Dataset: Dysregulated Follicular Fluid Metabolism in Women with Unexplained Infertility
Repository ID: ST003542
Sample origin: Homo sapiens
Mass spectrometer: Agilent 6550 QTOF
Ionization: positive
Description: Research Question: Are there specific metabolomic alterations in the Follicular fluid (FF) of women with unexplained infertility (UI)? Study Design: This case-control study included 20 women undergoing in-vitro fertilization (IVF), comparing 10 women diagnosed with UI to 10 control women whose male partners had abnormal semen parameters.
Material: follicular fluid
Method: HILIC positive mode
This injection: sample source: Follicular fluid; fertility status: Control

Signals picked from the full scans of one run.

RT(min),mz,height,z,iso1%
1.24,215.123,6.0e3,-,-
1.24,352.186,5.7e3,-,-
1.24,212.093,5.2e3,-,-
1.24,309.145,4.2e3,-,-
1.24,177.110,3.9e3,-,-
1.24,280.136,3.4e3,-,-
1.29,143.116,6.0e3,-,-
1.29,138.090,5.9e3,-,-
1.29,151.094,5.7e3,-,-
1.29,163.121,5.6e3,-,-
1.29,125.070,4.6e3,-,-
1.35,249.155,7.0e3,-,-
1.35,233.077,6.8e3,-,-
1.35,137.069,6.3e3,-,-
1.35,152.070,5.2e3,-,-
1.35,110.059,4.7e3,-,-
1.35,180.080,4.3e3,-,-
1.35,423.168,3.6e3,-,-
1.35,111.079,2.9e3,-,-
1.35,134.093,2.2e3,-,-
1.40,144.100,5.3e3,-,-
1.40,560.515,5.3e3,-,-
1.40,595.365,3.8e3,-,-
1.40,593.592,3.8e3,1,61
1.40,147.054,3.6e3,-,-
1.40,257.040,2.9e3,-,-
1.40,200.141,2.9e3,-,-
1.40,112.894,2.3e3,-,-
1.40,326.375,2.1e3,-,-
1.40,255.600,2.0e3,-,-
1.40,567.567,2.0e3,-,-
1.40,278.042,1.9e3,-,-
1.47,204.066,7.4e3,-,-
1.47,160.109,5.1e3,-,-
1.47,588.546,4.7e3,-,-
1.47,276.088,4.0e3,-,-
1.47,143.080,2.8e3,-,-
1.47,391.280,2.8e3,-,-
1.47,296.132,2.8e3,-,-
1.47,537.389,2.7e3,-,-
1.47,113.070,2.7e3,-,-
1.47,615.574,2.3e3,-,-
1.47,425.203,2.3e3,-,-
1.47,157.096,2.1e3,-,-
1.47,433.206,2.0e3,-,-
1.47,798.410,2.0e3,-,-
1.47,140.067,1.9e3,-,-
1.47,455.114,1.8e3,-,-
1.47,526.847,1.7e3,-,-
1.47,227.146,1.7e3,-,-
1.53,160.131,7.3e3,-,-
1.53,221.168,6.7e3,2,25
1.53,191.072,2.6e3,-,-
1.53,355.163,2.5e3,-,-
1.53,177.056,2.4e3,-,-
1.53,149.023,2.3e3,-,-
1.53,217.048,1.9e3,-,-
1.53,365.221,1.5e3,-,-
1.53,546.482,1.5e3,-,-
1.60,130.085,7.1e3,-,-
1.60,146.116,6.7e3,-,-
1.60,159.046,5.8e3,-,-
1.60,169.132,5.4e3,-,-
1.60,108.056,5.0e3,-,-
1.60,184.168,4.4e3,-,-
1.60,223.103,2.9e3,-,-
1.60,183.111,2.8e3,-,-
1.60,123.090,2.7e3,-,-
1.60,245.096,2.3e3,-,-
1.60,179.082,2.0e3,-,-
1.60,368.421,2.0e3,-,-
1.68,123.115,8.1e3,-,-
1.68,439.325,6.6e3,-,-
1.68,116.069,4.4e3,-,-
1.68,148.094,3.1e3,-,-
1.68,293.016,2.8e3,-,-
1.68,265.048,1.8e3,-,-
1.68,166.095,1.6e3,-,-
1.68,283.188,1.6e3,-,-
1.68,430.692,1.4e3,-,-
1.68,582.571,1.3e3,-,-
1.68,256.818,1.3e3,-,-
1.68,186.123,1.1e3,-,-
1.73,144.064,6.7e3,-,-
1.73,167.090,6.5e3,-,-
1.73,183.072,4.7e3,-,-
1.73,161.091,4.3e3,-,-
1.73,142.121,3.5e3,-,-
1.73,186.219,3.3e3,-,-
1.73,347.122,1.9e3,-,-
1.73,234.204,1.9e3,-,-
1.73,348.154,1.7e3,-,-
1.73,295.018,1.7e3,-,-
1.73,666.644,1.6e3,-,-
1.73,265.000,1.6e3,-,-
1.73,324.180,1.5e3,-,-
1.73,380.333,1.3e3,-,-
1.73,139.086,1.2e3,-,-
1.73,409.207,1.1e3,-,-
1.81,172.167,6.1e3,-,-
1.81,272.966,4.6e3,-,-
1.81,354.166,4.0e3,-,-
1.81,218.083,3.6e3,-,-
1.81,380.183,3.4e3,-,-
1.81,311.161,3.2e3,-,-
1.81,350.079,2.6e3,-,-
1.81,195.147,2.3e3,-,-
1.81,142.094,2.3e3,-,-
1.81,219.176,2.1e3,-,-
1.81,638.616,2.1e3,-,-
1.81,346.140,2.0e3,-,-
1.81,127.071,1.9e3,-,-
1.81,168.074,1.9e3,-,-
1.81,101.071,1.7e3,-,-
1.81,407.195,1.7e3,-,-
1.81,371.323,1.7e3,-,-
1.81,652.629,1.6e3,-,-
1.81,298.145,1.6e3,-,-
1.81,353.193,1.5e3,-,-
1.81,264.104,1.5e3,-,-
1.81,144.980,1.5e3,-,-
1.81,610.611,1.4e3,-,-
1.81,145.097,1.3e3,-,-
1.81,309.235,1.3e3,-,-
1.87,475.321,6.8e3,-,-
1.87,121.064,4.2e3,-,-
1.87,126.064,3.8e3,-,-
1.87,446.239,3.0e3,-,-
1.87,321.130,2.8e3,-,-
1.87,581.567,2.4e3,-,-
1.87,609.598,2.3e3,-,-
1.87,476.318,2.2e3,-,-
1.87,135.009,2.2e3,-,-
1.87,355.279,2.1e3,-,-
1.87,227.119,1.9e3,-,-
1.87,253.035,1.3e3,-,-
1.98,707.484,3.8e3,-,-
1.98,402.161,1.8e3,-,-
1.98,311.124,1.7e3,-,-
1.98,404.145,1.7e3,-,-
1.98,369.292,1.4e3,-,-
2.04,457.345,1.9e3,-,-
2.04,413.319,1.9e3,-,-
2.04,531.386,1.2e3,-,-
2.04,256.297,1.1e3,-,-
2.13,136.060,7.6e3,-,-
2.13,298.094,7.0e3,-,-
2.13,162.110,5.8e3,-,-
2.13,399.304,2.8e3,-,-
2.13,264.142,2.4e3,-,-
2.13,429.313,2.0e3,-,-
2.13,501.371,1.4e3,-,-
2.13,308.988,1.1e3,-,-
2.19,385.288,1.9e3,-,-
2.19,289.245,1.4e3,-,-
2.19,502.370,1.0e3,-,-
2.19,457.183,9.7e2,-,-
2.19,680.957,8.7e2,-,-
2.25,250.086,5.1e3,-,-
2.25,483.403,1.9e3,-,-
2.25,200.235,1.1e3,-,-
2.25,258.998,1.1e3,-,-
2.25,547.164,1.1e3,-,-
2.25,541.443,1.0e3,-,-
2.31,430.187,1.6e3,-,-
2.31,545.167,1.4e3,-,-
2.33,234.962,2.3e3,-,-
2.33,395.222,1.8e3,-,-
2.33,203.147,1.4e3,-,-
2.33,239.029,1.1e3,-,-
2.33,381.200,1.1e3,-,-
2.33,716.541,1.0e3,-,-
2.33,140.141,9.6e2,-,-
2.33,497.418,9.2e2,-,-
2.34,204.138,4.8e3,-,-
2.34,385.175,1.8e3,-,-
2.34,566.421,1.8e3,-,-
2.34,588.404,1.7e3,-,-
2.34,206.115,1.4e3,-,-
2.34,289.008,1.2e3,-,-
2.34,563.045,1.0e3,-,-
2.40,142.085,6.8e3,-,-
2.40,232.983,5.6e3,-,-
2.40,371.159,4.5e3,-,-
2.40,218.968,2.6e3,-,-
2.40,429.117,1.9e3,-,-
2.40,458.346,1.0e3,-,-
2.48,147.113,2.2e3,-,-
2.48,166.089,1.4e3,-,-
2.48,126.055,1.1e3,-,-
2.48,564.354,9.7e2,-,-
2.48,214.119,9.5e2,-,-
2.57,834.593,5.8e3,1,50
2.57,283.129,5.0e3,-,-
2.57,337.141,3.3e3,-,-
2.57,282.117,3.1e3,-,-
2.57,184.062,2.5e3,-,-
2.57,828.543,2.3e3,-,-
2.57,349.080,2.0e3,-,-
2.57,830.557,1.3e3,-,-
2.57,377.321,1.1e3,-,-
2.57,339.369,1.0e3,-,-
2.57,462.233,9.5e2,-,-
2.64,155.080,5.9e3,-,-
2.64,200.100,5.6e3,-,-
2.64,804.543,5.3e3,1,51
2.64,238.057,4.1e3,-,-
2.64,768.582,3.7e3,1,45
2.64,832.576,3.4e3,1,54
2.64,794.597,3.4e3,1,49
2.64,766.564,3.3e3,1,56
2.64,366.169,2.9e3,-,-
2.64,117.069,2.6e3,-,-
2.64,703.564,2.4e3,-,-
2.64,796.612,2.4e3,-,-
2.64,280.041,2.3e3,-,-
2.64,185.135,2.0e3,-,-
2.64,862.502,1.8e3,-,-
2.64,494.260,1.8e3,-,-
2.64,792.581,1.7e3,-,-
2.64,811.659,1.6e3,-,-
2.64,330.145,1.4e3,-,-
2.64,638.646,1.4e3,-,-
2.64,813.675,1.4e3,-,-
2.64,228.180,1.4e3,-,-
2.64,537.389,1.4e3,-,-
2.64,382.197,1.3e3,-,-
2.64,790.578,1.3e3,-,-
2.64,416.173,1.3e3,-,-
2.64,378.330,1.2e3,-,-
2.64,371.322,1.2e3,-,-
2.64,137.024,1.1e3,-,-
2.73,172.131,8.1e3,-,-
2.73,255.099,4.5e3,2,30
2.73,246.145,3.7e3,-,-
2.73,230.172,3.2e3,-,-
2.73,171.112,3.0e3,-,-
2.73,192.121,2.3e3,-,-
2.73,742.567,2.2e3,-,-
2.73,666.644,2.0e3,-,-
2.73,744.577,1.8e3,-,-
2.73,476.302,1.7e3,-,-
2.73,256.098,1.6e3,-,-
2.73,160.052,1.6e3,-,-
2.73,772.580,1.6e3,-,-
2.73,360.165,1.5e3,-,-
2.73,326.172,1.5e3,-,-
2.73,248.166,1.5e3,-,-
2.73,394.208,1.5e3,-,-
2.73,756.545,1.4e3,-,-
2.73,140.080,1.4e3,-,-
2.73,318.144,1.3e3,-,-
2.73,337.228,1.3e3,-,-
2.73,285.207,1.3e3,-,-
2.73,264.105,1.3e3,-,-
2.73,419.190,1.2e3,-,-
2.73,144.156,1.2e3,-,-
2.73,242.195,1.2e3,-,-
2.73,681.663,1.1e3,-,-
2.79,132.100,4.0e3,-,-
2.79,257.110,3.6e3,-,-
2.79,838.503,2.9e3,-,-
2.79,412.279,2.8e3,-,-
2.79,840.510,2.1e3,-,-
2.79,796.520,1.5e3,-,-
2.79,141.137,1.5e3,-,-
2.79,868.543,1.5e3,-,-
2.79,653.632,1.4e3,-,-
2.79,128.115,1.2e3,-,-
2.87,243.081,8.7e3,-,-
2.87,283.100,2.9e3,-,-
2.87,305.083,1.6e3,-,-
2.87,576.364,1.6e3,-,-
2.87,335.187,1.0e3,-,-
2.87,469.391,1.0e3,-,-
2.94,396.158,6.7e3,1,25
2.94,699.400,2.7e3,-,-
2.94,706.650,2.1e3,1,53
3.03,639.904,1.1e3,-,-
3.09,265.078,4.0e3,-,-
3.09,307.062,3.5e3,-,-
3.09,194.004,3.4e3,-,-
3.09,200.065,2.3e3,-,-
3.09,427.834,1.8e3,-,-
3.09,196.002,1.5e3,-,-
3.09,209.978,1.3e3,-,-
3.09,408.005,1.1e3,-,-
3.18,190.089,3.3e3,-,-
3.18,536.160,1.8e3,-,-
3.18,154.019,1.8e3,-,-
3.18,289.043,1.5e3,-,-
3.18,545.167,1.3e3,-,-
3.18,248.129,1.3e3,-,-
3.18,429.831,1.2e3,-,-
3.18,443.807,1.2e3,-,-
3.18,309.921,1.1e3,-,-
3.18,363.306,1.1e3,-,-
3.24,174.147,2.0e3,-,-
3.24,796.412,1.7e3,-,-
3.24,362.133,1.4e3,-,-
3.24,425.837,1.3e3,-,-
3.24,311.918,1.1e3,-,-
3.24,564.353,1.0e3,-,-
3.24,508.203,1.0e3,-,-
3.24,561.721,9.0e2,-,-
3.24,214.250,8.7e2,-,-
3.29,434.776,4.7e3,2,76
3.29,188.091,3.8e3,-,-
3.29,237.100,1.9e3,-,-
3.29,134.116,1.7e3,-,-
3.29,200.092,1.2e3,-,-
3.29,303.168,1.1e3,-,-
3.29,144.079,1.1e3,-,-
3.29,816.379,8.8e2,-,-
3.38,158.962,4.4e3,-,-
3.38,230.138,3.5e3,-,-
3.38,595.365,2.9e3,1,56
3.38,736.535,2.0e3,1,59
3.38,798.409,1.9e3,-,-
3.38,539.536,1.9e3,-,-
3.38,800.406,1.9e3,-,-
3.38,181.052,1.8e3,-,-
3.38,105.068,1.8e3,-,-
3.38,245.127,1.7e3,-,-
3.38,441.275,1.7e3,-,-
3.38,647.453,1.6e3,-,-
3.38,213.111,1.3e3,-,-
3.38,784.433,1.0e3,-,-
3.44,266.170,6.4e3,-,-
3.44,244.187,5.1e3,-,-
3.44,198.183,4.9e3,-,-
3.44,180.172,2.8e3,-,-
3.44,452.389,2.5e3,-,-
3.44,357.246,2.4e3,-,-
3.44,584.467,2.3e3,-,-
3.44,430.910,1.5e3,-,-
3.44,371.321,1.5e3,-,-
3.44,103.053,1.4e3,-,-
3.44,782.436,1.4e3,-,-
3.44,780.438,1.3e3,-,-
3.44,145.098,1.1e3,-,-
3.44,322.171,1.0e3,-,-
3.53,127.072,6.6e3,-,-
3.53,255.157,2.3e3,-,-
3.53,364.043,1.5e3,-,-
3.53,202.104,1.4e3,-,-
3.53,283.189,1.3e3,-,-
3.53,352.895,1.2e3,-,-
3.53,256.260,1.1e3,-,-
3.53,348.191,1.0e3,-,-
3.59,357.144,4.1e3,-,-
3.59,343.292,3.7e3,-,-
3.59,424.182,2.4e3,-,-
3.59,240.229,2.4e3,-,-
3.59,309.095,1.8e3,-,-
3.68,126.064,3.5e3,-,-
3.68,404.954,2.1e3,-,-
3.68,289.038,1.9e3,-,-
3.68,343.128,1.7e3,-,-
3.68,429.117,1.5e3,-,-
3.75,216.157,5.6e3,-,-
3.75,438.374,4.0e3,-,-
3.75,778.544,3.5e3,-,-
3.75,212.162,3.4e3,-,-
3.75,615.480,1.5e3,-,-
3.75,243.131,1.3e3,-,-
3.75,323.195,1.3e3,-,-
3.75,118.064,1.2e3,-,-
3.83,526.847,1.7e3,-,-
3.83,245.220,1.6e3,-,-
3.83,571.454,1.6e3,-,-
3.83,254.137,1.4e3,-,-
3.83,429.314,1.3e3,-,-
3.89,764.531,4.6e3,1,54
3.89,437.192,3.0e3,1,45
3.89,680.659,2.8e3,-,-
3.89,350.079,2.4e3,-,-
3.89,386.044,2.2e3,-,-
3.89,453.162,1.7e3,-,-
3.89,356.349,1.3e3,-,-
3.89,314.776,1.2e3,-,-
3.89,385.286,1.2e3,-,-
3.97,426.353,6.7e3,-,-
3.97,540.530,6.5e3,1,36
3.97,512.498,5.5e3,1,37
3.97,516.291,4.8e3,1,34
3.97,638.615,3.6e3,1,46
3.97,147.054,2.9e3,-,-
3.97,685.429,2.4e3,-,-
3.97,442.106,2.0e3,-,-
3.97,354.084,2.0e3,-,-
3.97,779.550,1.9e3,-,-
3.97,231.141,1.7e3,-,-
3.97,596.593,1.7e3,-,-
3.97,310.922,1.6e3,-,-
3.97,278.042,1.5e3,-,-
3.97,422.322,1.5e3,-,-
4.02,102.090,8.7e3,-,-
4.02,398.322,6.5e3,-,-
4.02,192.100,5.8e3,-,-
